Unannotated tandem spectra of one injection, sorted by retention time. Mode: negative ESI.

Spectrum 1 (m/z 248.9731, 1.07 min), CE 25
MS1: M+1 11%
weak, below 5%:
115.9197,124.0065,135.0305,154.9727,181.0695,189.0568,212.9501
medium, 5-20%:
112.9846
strong, above 20% of base peak:
248.9730

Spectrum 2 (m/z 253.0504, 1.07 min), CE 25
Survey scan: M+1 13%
weak, below 5%:
101.0236,113.0228,209.1549,229.7946,235.0759
strong, above 20% of base peak:
253.0506

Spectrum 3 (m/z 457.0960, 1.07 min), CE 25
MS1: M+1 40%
medium, 5-20%:
78.0757,83.0490,100.9323,124.0072,251.3050,280.7859,381.2467
strong, above 20% of base peak:
115.9197,151.0254,158.9743

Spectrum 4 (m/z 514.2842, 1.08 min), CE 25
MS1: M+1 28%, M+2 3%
weak, below 5%:
128.5674
strong, above 20% of base peak:
514.2841

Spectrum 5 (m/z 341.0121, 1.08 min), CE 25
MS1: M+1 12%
weak, below 5%:
101.0233,113.0232,161.0449,221.9624,283.2621,297.2447,301.2223
medium, 5-20%:
75.0074,99.9246,151.0250,218.9748,219.9821,226.7658
strong, above 20% of base peak:
341.0121

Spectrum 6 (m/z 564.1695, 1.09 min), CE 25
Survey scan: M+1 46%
strong, above 20% of base peak:
115.9196,158.9751,182.1420,191.9935,197.2082,216.9847,301.2187,302.8845,496.2748,553.2090

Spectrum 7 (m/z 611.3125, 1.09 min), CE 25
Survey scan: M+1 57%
strong, above 20% of base peak:
112.9164,115.9195,117.9115,158.9746,230.1387,399.8318

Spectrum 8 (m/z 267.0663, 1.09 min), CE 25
medium, 5-20%:
252.0428
strong, above 20% of base peak:
135.0303

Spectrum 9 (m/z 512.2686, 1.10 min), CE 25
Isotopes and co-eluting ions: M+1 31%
weak, below 5%:
103.0144,115.9183,124.0062,191.9935,228.1392
strong, above 20% of base peak:
512.2684

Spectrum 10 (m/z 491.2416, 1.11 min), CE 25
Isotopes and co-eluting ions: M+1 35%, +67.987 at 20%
weak, below 5%:
124.0058
strong, above 20% of base peak:
407.2804,491.2413

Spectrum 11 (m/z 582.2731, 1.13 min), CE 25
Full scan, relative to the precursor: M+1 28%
weak, below 5%:
168.0382,198.9082,214.0748,330.9709
medium, 5-20%:
582.2729
strong, above 20% of base peak:
498.2900,514.2839

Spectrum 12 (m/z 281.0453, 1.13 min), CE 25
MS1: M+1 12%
weak, below 5%:
84.0060,151.0252,229.9227,266.0195
medium, 5-20%:
112.9846,253.0504
strong, above 20% of base peak:
281.0451

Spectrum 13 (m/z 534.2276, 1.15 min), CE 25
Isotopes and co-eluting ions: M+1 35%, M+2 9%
weak, below 5%:
102.0875,110.9371,115.9478,198.0508,301.2144,347.9469
medium, 5-20%:
100.9327,488.3098
strong, above 20% of base peak:
115.9197,158.9746

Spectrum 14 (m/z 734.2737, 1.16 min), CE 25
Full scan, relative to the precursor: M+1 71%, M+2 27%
medium, 5-20%:
121.8907,193.8910,218.0146,301.2310,321.1381,578.3745
strong, above 20% of base peak:
115.9196,158.9745

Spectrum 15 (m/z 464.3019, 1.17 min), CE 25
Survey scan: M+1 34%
weak, below 5%:
218.0004,405.6837
medium, 5-20%:
89.0231,110.9352,168.0488,233.1799
strong, above 20% of base peak:
464.3016

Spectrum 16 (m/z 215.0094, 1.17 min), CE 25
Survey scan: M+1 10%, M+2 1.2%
weak, below 5%:
214.9601,215.1276
strong, above 20% of base peak:
215.0093

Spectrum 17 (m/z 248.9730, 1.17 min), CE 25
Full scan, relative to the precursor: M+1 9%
weak, below 5%:
112.9846
strong, above 20% of base peak:
248.9728

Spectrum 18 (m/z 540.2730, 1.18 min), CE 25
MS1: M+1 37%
strong, above 20% of base peak:
110.9336,228.8800,255.2337,281.2277,303.0224,343.2279,540.2765

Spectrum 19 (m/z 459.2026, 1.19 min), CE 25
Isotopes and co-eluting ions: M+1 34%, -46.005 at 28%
strong, above 20% of base peak:
89.8947,95.0147,227.0449,261.0522,301.2167

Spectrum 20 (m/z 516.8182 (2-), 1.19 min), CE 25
strong, above 20% of base peak:
78.6691,80.3732,112.9848,180.9726,231.3665,301.2325,302.9733,533.3532

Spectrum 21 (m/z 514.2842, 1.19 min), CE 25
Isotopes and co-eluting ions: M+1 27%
weak, below 5%:
115.9200,230.1388
strong, above 20% of base peak:
514.2843

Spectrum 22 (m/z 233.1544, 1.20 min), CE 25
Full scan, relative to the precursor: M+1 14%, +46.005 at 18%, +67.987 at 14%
weak, below 5%:
97.0650,100.9247,139.8677,188.9427,219.8393,231.1250
medium, 5-20%:
159.0653
strong, above 20% of base peak:
233.1544

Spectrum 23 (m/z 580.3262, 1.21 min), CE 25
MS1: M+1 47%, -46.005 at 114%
strong, above 20% of base peak:
168.0347,192.8347,269.0757,295.2272,348.8253,361.3052,520.3043,580.3272

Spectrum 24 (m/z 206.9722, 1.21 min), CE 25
medium, 5-20%:
93.0602,118.9918,121.0284,161.0440,163.0750,163.1115
strong, above 20% of base peak:
162.9820,206.9717

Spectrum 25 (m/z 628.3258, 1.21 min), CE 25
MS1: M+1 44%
strong, above 20% of base peak:
193.9080,301.2250,303.1172,525.1954,568.3074

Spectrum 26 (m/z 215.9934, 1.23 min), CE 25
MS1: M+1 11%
weak, below 5%:
99.9246,144.0082,148.0426,172.0036
strong, above 20% of base peak:
215.9928

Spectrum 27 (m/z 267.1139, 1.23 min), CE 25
weak, below 5%:
112.9847,223.1694
medium, 5-20%:
252.0435
strong, above 20% of base peak:
135.0303,252.0901,267.1131

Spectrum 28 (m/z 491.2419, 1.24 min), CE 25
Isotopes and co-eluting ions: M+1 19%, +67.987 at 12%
weak, below 5%:
95.9426,115.9201,158.9746,168.0393,188.0454,274.8469,301.2263,407.3414,443.3476
strong, above 20% of base peak:
407.2801,491.2419

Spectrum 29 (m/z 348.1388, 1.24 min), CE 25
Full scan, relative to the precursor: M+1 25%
weak, below 5%:
102.1218,301.2333
medium, 5-20%:
304.0891
strong, above 20% of base peak:
348.1386

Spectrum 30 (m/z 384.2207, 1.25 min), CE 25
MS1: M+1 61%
medium, 5-20%:
153.1627,175.2120,184.9668,230.7829,241.1806,283.7382
strong, above 20% of base peak:
384.2216

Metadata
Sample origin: Mus musculus
Acquired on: Thermo Q Exactive Plus Orbitrap
Preparation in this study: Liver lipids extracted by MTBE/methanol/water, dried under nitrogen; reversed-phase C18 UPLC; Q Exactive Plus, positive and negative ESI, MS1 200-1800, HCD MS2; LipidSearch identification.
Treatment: 24 h fasting then N-acetylcysteine
Material: liver
Method: negative mode, reversed phase C18
Genotype: wild type
Time: 3 h NAC
Data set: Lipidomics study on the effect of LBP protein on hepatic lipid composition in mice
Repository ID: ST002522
